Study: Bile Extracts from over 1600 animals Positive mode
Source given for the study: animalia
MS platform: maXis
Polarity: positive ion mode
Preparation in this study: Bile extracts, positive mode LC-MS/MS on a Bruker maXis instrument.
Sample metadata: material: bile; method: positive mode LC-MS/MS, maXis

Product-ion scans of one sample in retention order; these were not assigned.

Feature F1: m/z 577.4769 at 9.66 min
ions <- data.frame(x = c(151.1122, 207.0651, 317.0931, 319.2150, 325.2114, 575.4122, 575.4623, 577.4800),
  ab = c(3, 7, 3, 4, 3, 3, 10, 100))

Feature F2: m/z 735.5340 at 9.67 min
ions <- data.frame(x = c(164.0817, 190.0934, 203.1053, 204.1089, 205.1137, 230.1066, 230.1305, 232.1385, 243.1353, 244.1341, 245.1490, 272.1717, 283.1628, 285.1807, 309.1739, 378.2503, 380.2486, 601.4609, 602.4874, 663.4446, 663.4879, 664.4247, 664.4950, 665.5073, 666.5131, 732.5428, 733.5100, 735.5328),
  ab = c(10, 16, 33, 8, 9, 7, 19, 15, 21, 7, 30, 12, 8, 17, 9, 15, 10, 17, 10, 8, 12, 9, 49, 48, 21, 16, 21, 100))

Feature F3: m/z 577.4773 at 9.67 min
ions <- data.frame(x = c(153.1252, 207.0680, 292.1065, 299.1985, 303.0693, 319.2178, 321.2347, 327.2389, 371.1590, 558.4879, 575.3867, 575.4583, 577.4800),
  ab = c(3, 6, 3, 4, 3, 19, 4, 4, 4, 3, 4, 10, 100))

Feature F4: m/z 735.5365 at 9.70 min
ions <- data.frame(x = c(190.0945, 203.1095, 230.1293, 232.1381, 243.1381, 245.1525, 272.1728, 283.1608, 285.1854, 291.1996, 298.1953, 378.2293, 379.2519, 380.2386, 441.3004, 601.4035, 601.4858, 602.4823, 663.4788, 664.5036, 665.5097, 666.4864, 666.5295, 731.5674, 732.5394, 733.5043, 733.5795, 735.5405),
  ab = c(14, 25, 10, 7, 17, 15, 9, 18, 13, 7, 9, 11, 8, 10, 9, 8, 29, 8, 12, 26, 71, 17, 23, 7, 20, 17, 10, 100))

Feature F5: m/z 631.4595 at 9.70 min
ions <- data.frame(x = c(158.9616, 226.9572, 230.9872, 273.1919, 301.2011, 345.1979, 347.1864, 347.2517, 348.2386, 349.1730, 349.2317, 351.2338, 353.2076, 373.2841, 375.2480, 377.1908, 377.2377, 378.2687, 402.2736, 563.2951, 563.4650, 564.3651, 564.4688, 565.4692, 628.5067, 628.6644, 629.4281, 629.5165),
  ab = c(3, 5, 3, 4, 4, 4, 3, 9, 8, 3, 7, 5, 4, 3, 4, 4, 11, 3, 4, 6, 100, 4, 43, 14, 3, 4, 4, 21))

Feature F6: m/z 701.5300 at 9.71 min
ions <- data.frame(x = c(158.9710, 194.1484, 325.1924, 325.2349, 326.2097, 347.2561, 349.2760, 353.2658, 354.2562, 371.2515, 372.2557, 399.2447, 399.2892, 400.2831, 418.3142, 445.2813, 563.3456, 563.4628, 564.4673, 565.3998, 565.4631, 566.4680, 671.5429, 698.4738, 698.5507, 699.4147, 699.5159, 701.5386),
  ab = c(5, 4, 4, 15, 3, 3, 5, 21, 5, 24, 8, 9, 23, 8, 3, 6, 6, 100, 42, 3, 8, 4, 3, 3, 9, 4, 16, 47))

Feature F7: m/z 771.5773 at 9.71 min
ions <- data.frame(x = c(158.9633, 184.0752, 226.9504, 253.1127, 259.1751, 369.2112, 379.2566, 397.2450, 414.2832, 415.2795, 416.2777, 417.2992, 461.2897, 473.2791, 489.3016, 542.2438, 563.3651, 564.4708, 565.4725, 575.4893, 639.4989, 640.4913, 740.5663, 767.6000, 768.5956, 769.5299, 769.5920, 771.5753),
  ab = c(7, 11, 6, 6, 6, 6, 5, 8, 6, 25, 7, 11, 7, 5, 5, 8, 6, 11, 7, 5, 12, 8, 5, 6, 6, 22, 11, 100))

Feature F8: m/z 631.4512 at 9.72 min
ions <- data.frame(x = c(273.1762, 301.2220, 303.2354, 347.2546, 348.2662, 373.2766, 377.2643, 563.3143, 563.4626, 564.3704, 564.4650, 565.4702, 629.4904, 631.4564),
  ab = c(3, 3, 2, 6, 2, 3, 3, 2, 100, 7, 43, 10, 9, 3))

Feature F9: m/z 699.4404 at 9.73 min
ions <- data.frame(x = c(158.9698, 173.1289, 194.1543, 275.1605, 277.1817, 325.2346, 326.2391, 336.2548, 349.2788, 353.1979, 353.2628, 354.1960, 354.2683, 371.2546, 372.2129, 372.2573, 373.2682, 387.2382, 399.2796, 413.2460, 415.2713, 416.2832, 563.4614, 564.4685, 565.4670, 566.4808, 696.5323, 697.5361),
  ab = c(6, 3, 2, 2, 2, 7, 2, 3, 10, 6, 25, 3, 8, 58, 3, 7, 3, 2, 8, 3, 3, 2, 100, 22, 8, 3, 4, 10))

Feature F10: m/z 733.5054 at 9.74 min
ions <- data.frame(x = c(190.0914, 203.1098, 204.1181, 230.1245, 243.1282, 245.1418, 283.1642, 349.2033, 371.2532, 381.2561, 381.2847, 401.2690, 402.2619, 563.4280, 563.4673, 564.4584, 565.4802, 663.4172, 663.4996, 664.5044, 665.3424, 665.5096, 666.5165, 667.5134, 730.5051, 730.5424, 731.5275, 733.4948),
  ab = c(5, 11, 7, 6, 4, 4, 8, 4, 6, 5, 4, 3, 4, 9, 13, 5, 4, 4, 13, 13, 4, 100, 41, 11, 4, 8, 14, 12))

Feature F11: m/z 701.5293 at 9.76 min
ions <- data.frame(x = c(151.1121, 158.9687, 202.1200, 321.2543, 325.1983, 336.2596, 349.2705, 353.2630, 354.2166, 354.2677, 371.1646, 371.2036, 371.2521, 372.2454, 373.2646, 377.3167, 399.2898, 401.2923, 563.4613, 564.3834, 564.4673, 565.4725, 635.4721, 671.4951, 697.5226, 698.5482, 699.5100, 701.5272),
  ab = c(4, 5, 4, 5, 4, 7, 13, 61, 5, 13, 6, 10, 100, 17, 12, 5, 4, 4, 56, 5, 19, 6, 4, 5, 5, 7, 20, 66))

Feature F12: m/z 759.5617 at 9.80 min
ions <- data.frame(x = c(184.0766, 353.2581, 363.1946, 369.2361, 371.2681, 391.2090, 397.2602, 401.2574, 405.1821, 429.2267, 429.2982, 430.3042, 431.3067, 502.2926, 589.4849, 590.4597, 689.4337, 689.5105, 689.5621, 690.4746, 690.5305, 691.5305, 692.5355, 727.5574, 755.5674, 756.5714, 757.5529, 757.6003),
  ab = c(9, 16, 13, 13, 9, 9, 18, 13, 9, 18, 100, 36, 17, 9, 18, 12, 9, 40, 10, 18, 10, 77, 47, 11, 13, 16, 33, 22))

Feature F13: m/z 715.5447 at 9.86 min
ions <- data.frame(x = c(119.0868, 195.1377, 207.1176, 251.1650, 319.2169, 337.1855, 347.2466, 348.3037, 359.2198, 365.2546, 377.2429, 429.1965, 589.4788, 590.4156, 590.4854, 683.3810, 683.5057, 684.5092, 685.5468, 686.5241, 712.5090, 712.5459, 713.3519, 713.4183, 713.4688, 713.5456, 713.6085, 715.5530),
  ab = c(6, 5, 7, 7, 9, 7, 6, 6, 8, 5, 6, 6, 30, 5, 13, 5, 19, 11, 7, 8, 15, 16, 6, 7, 6, 14, 5, 100))

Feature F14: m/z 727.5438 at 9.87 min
ions <- data.frame(x = c(371.2528, 379.2589, 379.2834, 441.2957, 442.2961, 589.4800, 590.4821, 591.4472, 591.4885, 685.2288, 685.4330, 686.3118, 686.4391, 687.3787, 687.4335, 725.5716, 727.5406),
  ab = c(7, 5, 4, 8, 5, 37, 12, 2, 4, 2, 100, 4, 46, 5, 11, 11, 11))

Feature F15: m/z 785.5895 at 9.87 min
ions <- data.frame(x = c(105.0706, 124.0886, 158.9706, 216.9117, 234.0773, 251.1606, 285.0646, 334.2434, 349.8895, 361.2812, 407.2979, 417.2310, 429.3026, 430.2919, 459.3048, 529.3442, 602.4408, 615.4731, 615.5012, 616.5211, 715.5500, 716.5111, 717.5587, 725.5422, 753.5454, 782.4814, 783.5878, 785.5930),
  ab = c(5, 20, 5, 12, 6, 6, 6, 5, 6, 5, 6, 12, 23, 12, 9, 6, 7, 10, 15, 7, 19, 9, 7, 5, 7, 6, 8, 100))

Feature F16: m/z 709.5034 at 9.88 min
ions <- data.frame(x = c(121.0999, 137.0252, 177.1027, 246.1528, 425.2613, 426.2670, 427.2783, 428.2839, 495.2605, 496.2742, 551.2990, 551.3188, 552.3273, 577.4779, 607.3965, 639.4493, 639.4858, 641.3748, 641.5103, 642.4575, 642.5115, 643.5115, 663.4316, 705.5349, 706.5241, 706.5630, 707.5249, 707.5757),
  ab = c(5, 5, 5, 7, 6, 5, 16, 7, 6, 7, 9, 10, 5, 9, 8, 9, 9, 12, 100, 16, 42, 14, 7, 11, 10, 9, 14, 11))

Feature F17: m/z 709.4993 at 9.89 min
ions <- data.frame(x = c(163.0797, 245.1402, 283.1688, 325.2139, 327.2312, 337.2324, 385.2502, 387.2498, 425.2745, 427.2802, 428.2848, 446.2776, 495.2403, 495.2691, 551.3041, 551.3401, 577.4667, 607.3939, 639.4815, 641.3990, 641.5091, 642.3964, 642.5110, 643.4277, 643.5202, 706.5008, 706.5433, 707.5348),
  ab = c(5, 5, 5, 7, 5, 5, 6, 6, 6, 20, 11, 4, 6, 8, 5, 12, 5, 7, 5, 6, 100, 4, 36, 5, 15, 9, 11, 16))

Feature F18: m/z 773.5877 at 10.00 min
ions <- data.frame(x = c(117.0479, 205.0355, 353.2627, 369.2347, 376.2944, 397.2408, 397.2684, 398.2743, 405.1829, 414.2566, 415.2703, 416.2830, 443.3154, 444.3244, 445.3301, 489.3090, 542.2621, 636.4832, 641.5153, 727.5229, 741.5422, 743.4840, 743.5375, 744.5696, 769.5784, 770.5781, 771.5624, 773.5895),
  ab = c(2, 2, 5, 3, 2, 2, 8, 2, 2, 3, 4, 3, 28, 5, 4, 2, 3, 3, 11, 3, 3, 2, 5, 3, 3, 3, 9, 100))

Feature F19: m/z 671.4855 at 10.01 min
ions <- data.frame(x = c(102.0654, 133.1030, 135.0067, 301.1258, 313.2118, 327.2067, 339.3018, 347.2547, 361.2756, 390.2600, 393.2442, 420.2909, 533.2958, 603.4188, 603.4895, 604.4244, 604.4992, 605.5168, 606.4222, 615.5092, 667.5248, 668.5408, 669.4918),
  ab = c(6, 7, 6, 6, 8, 8, 6, 5, 7, 6, 6, 7, 6, 23, 100, 12, 47, 9, 5, 8, 6, 8, 9))

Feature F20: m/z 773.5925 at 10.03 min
ions <- data.frame(x = c(158.9578, 226.9569, 353.2641, 354.2574, 375.2736, 396.2623, 397.2410, 397.2717, 399.2932, 415.2813, 433.2710, 443.3054, 444.2420, 444.2880, 457.2983, 603.4942, 641.5049, 642.5267, 697.5496, 705.5316, 706.5142, 729.5576, 741.5798, 743.5033, 770.5521, 771.5315, 771.5955, 773.5874),
  ab = c(3, 7, 5, 2, 4, 4, 5, 7, 2, 9, 3, 33, 4, 3, 3, 3, 10, 3, 2, 3, 2, 2, 3, 3, 6, 7, 7, 100))

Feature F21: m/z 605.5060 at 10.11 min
ions <- data.frame(x = c(226.9403, 235.0969, 237.1120, 347.2610, 452.3664, 603.4820, 605.5130),
  ab = c(4, 3, 5, 5, 4, 10, 100))

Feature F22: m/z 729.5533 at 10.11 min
ions <- data.frame(x = c(135.0072, 313.2752, 353.2658, 354.2388, 354.2679, 377.2297, 377.2685, 377.3066, 399.2807, 400.2904, 402.3086, 590.4849, 591.4380, 591.4999, 592.4833, 603.4841, 661.5234, 685.3292, 685.4298, 686.3700, 686.4331, 687.4454, 699.4697, 699.5248, 726.5669, 727.5071, 727.5582, 729.5604),
  ab = c(9, 7, 71, 10, 20, 7, 8, 15, 100, 29, 9, 10, 11, 14, 9, 15, 8, 8, 44, 8, 44, 6, 8, 8, 7, 11, 15, 84))

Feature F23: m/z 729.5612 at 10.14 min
ions <- data.frame(x = c(179.1442, 353.2620, 354.2283, 354.2665, 371.2487, 372.2595, 377.3054, 381.2845, 399.2070, 399.2847, 400.2584, 400.2860, 401.2984, 441.3065, 590.5050, 591.4012, 591.4967, 592.4899, 603.4894, 663.4984, 685.4296, 686.4277, 687.4101, 687.4385, 699.5162, 726.5426, 727.5572, 729.5536),
  ab = c(5, 53, 4, 12, 5, 4, 12, 6, 6, 100, 7, 14, 10, 5, 5, 4, 22, 9, 4, 5, 30, 21, 5, 8, 8, 4, 7, 48))

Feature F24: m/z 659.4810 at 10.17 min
ions <- data.frame(x = c(161.1413, 289.1393, 293.1306, 301.1970, 331.2584, 332.2654, 347.2585, 353.2479, 375.2511, 375.2914, 377.2457, 401.2659, 589.4713, 590.4994, 591.3293, 591.4930, 592.4153, 592.4935, 593.5099, 616.2891, 657.4944),
  ab = c(3, 10, 2, 4, 3, 2, 4, 3, 3, 3, 2, 3, 6, 3, 4, 100, 4, 34, 11, 2, 9))

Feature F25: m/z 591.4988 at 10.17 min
ions <- data.frame(x = c(225.1083, 314.2662, 389.0346, 589.4172, 589.4639, 589.4966, 591.4960),
  ab = c(7, 6, 5, 8, 7, 11, 100))

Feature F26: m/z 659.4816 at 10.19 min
ions <- data.frame(x = c(289.1345, 301.2086, 591.3342, 591.4922, 592.4977, 593.5038, 657.5334),
  ab = c(3, 3, 3, 100, 36, 11, 3))

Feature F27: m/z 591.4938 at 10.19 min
ions <- data.frame(x = c(302.2629, 589.4456, 591.4929),
  ab = c(4, 4, 100))

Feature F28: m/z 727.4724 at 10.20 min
ions <- data.frame(x = c(158.9702, 331.2667, 349.2638, 353.2031, 353.2648, 371.2519, 377.2595, 377.2981, 381.3047, 399.2895, 400.2910, 401.2827, 591.4021, 591.4955, 592.3116, 592.4952, 593.4584, 593.5092, 685.4403, 686.4302, 725.5800),
  ab = c(7, 2, 4, 3, 24, 17, 3, 5, 6, 34, 4, 3, 10, 100, 3, 44, 4, 5, 16, 4, 8))

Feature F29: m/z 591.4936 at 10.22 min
ions <- data.frame(x = c(225.1067, 307.2314, 350.3512, 558.4761, 589.5355, 591.4894),
  ab = c(5, 6, 3, 3, 3, 100))

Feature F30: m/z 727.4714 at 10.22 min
ions <- data.frame(x = c(135.0065, 142.0274, 158.9654, 177.1334, 301.2140, 349.2671, 351.2545, 353.2665, 371.2576, 372.2473, 378.3077, 381.2901, 399.2856, 400.2874, 401.2445, 441.2964, 591.4877, 592.4941, 593.4832, 593.5159, 685.4421, 686.4229, 724.5422, 725.5662),
  ab = c(6, 4, 3, 4, 4, 5, 6, 29, 19, 6, 7, 19, 51, 10, 4, 5, 100, 30, 7, 8, 16, 10, 4, 8))

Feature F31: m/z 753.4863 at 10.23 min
ions <- data.frame(x = c(147.1215, 149.0897, 349.2664, 372.1067, 379.2674, 388.2333, 399.2873, 401.2650, 407.3129, 617.4367, 617.5072, 618.4127, 618.5159, 619.4568, 619.5123, 751.4756, 751.5427, 751.5920),
  ab = c(3, 3, 5, 4, 6, 4, 14, 3, 6, 16, 100, 4, 37, 4, 9, 6, 8, 8))

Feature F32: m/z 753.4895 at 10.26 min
ions <- data.frame(x = c(158.9289, 158.9632, 336.1624, 371.2480, 379.2331, 379.2721, 399.2563, 399.2841, 617.5054, 618.5163, 619.5086, 620.5250, 720.5258, 750.6141, 751.5138, 751.5475, 751.5866),
  ab = c(3, 10, 3, 3, 4, 6, 4, 7, 100, 38, 14, 3, 4, 5, 6, 6, 10))

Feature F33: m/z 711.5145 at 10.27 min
ions <- data.frame(x = c(299.1904, 327.2283, 328.2283, 641.5027, 642.5045, 643.3594, 643.4119, 643.5247, 644.4069, 644.4596, 644.5321, 645.5193, 646.5291, 708.4586, 708.5394, 709.4874, 709.5639, 711.5085),
  ab = c(3, 10, 3, 3, 3, 3, 10, 100, 5, 10, 42, 9, 3, 4, 9, 4, 3, 5))

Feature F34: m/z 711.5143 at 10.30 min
ions <- data.frame(x = c(161.1409, 169.1459, 301.1648, 327.2154, 346.1698, 354.2516, 641.4901, 643.4168, 643.5283, 644.5353, 645.5211, 646.5563, 708.5438, 709.5063, 709.5639, 709.5867),
  ab = c(2, 2, 2, 4, 2, 3, 2, 10, 100, 36, 7, 2, 4, 2, 3, 3))

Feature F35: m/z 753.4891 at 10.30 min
ions <- data.frame(x = c(135.0051, 158.9637, 194.9969, 371.2513, 383.2569, 399.2864, 435.3619, 617.3278, 617.3734, 617.5131, 618.4511, 618.5128, 619.4662, 619.5201, 749.6399, 751.5834),
  ab = c(4, 7, 3, 6, 3, 8, 3, 8, 6, 100, 11, 43, 5, 7, 3, 5))

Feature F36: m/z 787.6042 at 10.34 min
ions <- data.frame(x = c(162.9705, 253.2886, 381.2869, 397.2691, 412.9859, 417.2020, 417.2286, 429.2380, 429.3060, 430.2901, 431.3149, 491.3104, 592.5062, 601.4119, 617.5106, 618.4988, 619.4998, 719.5527, 720.5634, 724.5472, 784.5812, 785.5800, 785.6375, 787.6052),
  ab = c(5, 5, 6, 7, 6, 6, 8, 7, 23, 11, 6, 6, 7, 6, 20, 12, 6, 8, 6, 7, 8, 20, 10, 100))

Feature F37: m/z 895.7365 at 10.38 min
ions <- data.frame(x = c(158.9714, 226.9549, 251.2382, 319.2213, 320.2267, 321.2420, 430.2338, 599.4640, 613.4510, 613.4869, 617.5065, 639.4834, 640.5034, 641.5050, 641.5459, 691.4745, 892.5817, 892.6765, 893.5238, 895.7363),
  ab = c(16, 7, 6, 24, 10, 9, 5, 6, 10, 9, 5, 13, 7, 9, 6, 5, 6, 7, 9, 100))

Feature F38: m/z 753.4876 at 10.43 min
ions <- data.frame(x = c(120.9807, 158.9616, 162.0264, 218.9125, 226.9470, 369.1776, 379.2800, 617.3704, 617.4075, 617.5073, 618.5067, 618.6970, 619.5097, 749.5389, 751.5306, 751.5921),
  ab = c(4, 7, 4, 4, 6, 4, 5, 14, 11, 100, 60, 4, 17, 4, 12, 7))

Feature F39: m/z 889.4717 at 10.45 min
ions <- data.frame(x = c(158.9646, 200.9488, 226.9522, 227.9559, 228.9600, 294.9297, 295.9424, 381.2975, 601.3179, 617.5135, 643.2468, 886.6597, 886.7371),
  ab = c(37, 4, 100, 13, 8, 12, 4, 4, 5, 4, 4, 5, 5))

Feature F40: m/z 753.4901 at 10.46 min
ions <- data.frame(x = c(158.9683, 159.1199, 285.2589, 345.0026, 407.3033, 415.2848, 441.3069, 617.3464, 617.5114, 618.5090, 619.5079, 681.4810, 750.5970, 751.4821, 751.5555),
  ab = c(12, 5, 5, 5, 5, 7, 6, 6, 100, 38, 14, 5, 6, 7, 8))

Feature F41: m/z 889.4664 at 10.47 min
ions <- data.frame(x = c(158.9644, 177.1502, 203.0542, 226.9530, 227.9346, 227.9527, 241.0419, 243.9418, 336.1404, 757.4979, 886.6028, 886.6790, 887.6365, 887.7004),
  ab = c(49, 4, 5, 100, 6, 10, 4, 5, 5, 5, 5, 6, 4, 6))

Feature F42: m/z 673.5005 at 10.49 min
ions <- data.frame(x = c(148.0301, 226.9493, 247.1267, 285.2453, 307.1520, 603.4948, 605.3433, 605.4432, 605.5094, 606.4201, 606.5167, 607.4470, 607.5009, 670.5417, 671.5270),
  ab = c(5, 6, 5, 4, 13, 7, 5, 25, 100, 6, 39, 5, 8, 5, 4))

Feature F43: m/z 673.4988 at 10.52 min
ions <- data.frame(x = c(200.9557, 301.2123, 306.1542, 307.1472, 393.2475, 506.0923, 605.3503, 605.4085, 605.5107, 606.4362, 606.4677, 606.5099, 607.5181, 671.5128, 671.5883),
  ab = c(14, 7, 6, 9, 5, 4, 4, 5, 100, 7, 13, 45, 13, 5, 5))

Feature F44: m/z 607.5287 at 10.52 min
ions <- data.frame(x = c(117.0752, 121.0994, 135.0005, 200.9482, 237.1132, 322.9689, 329.2587, 605.3964, 605.4734, 605.5177, 607.5282),
  ab = c(5, 6, 6, 22, 6, 6, 7, 6, 19, 46, 100))

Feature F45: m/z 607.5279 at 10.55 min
ions <- data.frame(x = c(135.0033, 179.1593, 200.9513, 226.9530, 239.1247, 298.1792, 329.2476, 569.0052, 605.4346, 605.5056, 607.5230),
  ab = c(10, 5, 25, 8, 11, 5, 7, 5, 12, 22, 100))

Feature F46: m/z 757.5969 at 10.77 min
ions <- data.frame(x = c(183.0671, 200.9570, 226.8731, 226.9119, 226.9574, 229.2001, 352.8994, 377.2126, 377.3077, 381.2499, 381.2996, 382.2747, 382.3102, 383.2898, 389.2278, 399.2804, 400.2572, 400.2898, 414.9791, 617.5267, 618.5041, 619.5274, 620.5339, 621.5760, 728.5591, 754.5837, 755.6417, 757.5952),
  ab = c(5, 8, 5, 5, 10, 5, 13, 7, 9, 12, 27, 5, 11, 5, 6, 48, 6, 25, 5, 7, 10, 100, 47, 5, 5, 6, 9, 37))

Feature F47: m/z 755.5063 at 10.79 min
ions <- data.frame(x = c(156.9910, 158.9639, 381.3004, 399.2854, 617.4982, 619.5255, 620.5325, 621.5277, 622.5380),
  ab = c(2, 5, 8, 7, 4, 100, 39, 12, 2))

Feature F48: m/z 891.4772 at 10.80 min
ions <- data.frame(x = c(158.9667, 226.9509, 227.9529, 294.9313, 319.2243, 613.4836, 619.5093, 620.5411, 639.4885),
  ab = c(40, 100, 5, 7, 5, 3, 4, 3, 3))

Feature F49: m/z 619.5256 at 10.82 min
ions <- data.frame(x = c(281.9625, 292.8981, 311.9660, 393.9703, 395.9696, 415.9853, 455.9818, 475.9919, 477.9772, 478.0182, 540.0001, 558.0347, 619.5238),
  ab = c(4, 4, 5, 11, 5, 6, 7, 11, 6, 5, 20, 8, 100))

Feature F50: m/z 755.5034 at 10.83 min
ions <- data.frame(x = c(158.9660, 381.2971, 399.2879, 400.2891, 617.5130, 619.3712, 619.5262, 620.4029, 620.5266, 621.5345, 622.5175, 753.5245),
  ab = c(9, 4, 8, 2, 2, 3, 100, 2, 46, 11, 3, 2))

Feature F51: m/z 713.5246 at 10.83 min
ions <- data.frame(x = c(273.2795, 301.2123, 329.2374, 343.1836, 348.1815, 349.2079, 433.3075, 643.5197, 645.3934, 645.5412, 646.4625, 646.5458, 647.4978, 647.5489, 711.5402),
  ab = c(3, 3, 4, 8, 3, 3, 3, 3, 7, 100, 8, 52, 5, 10, 7))
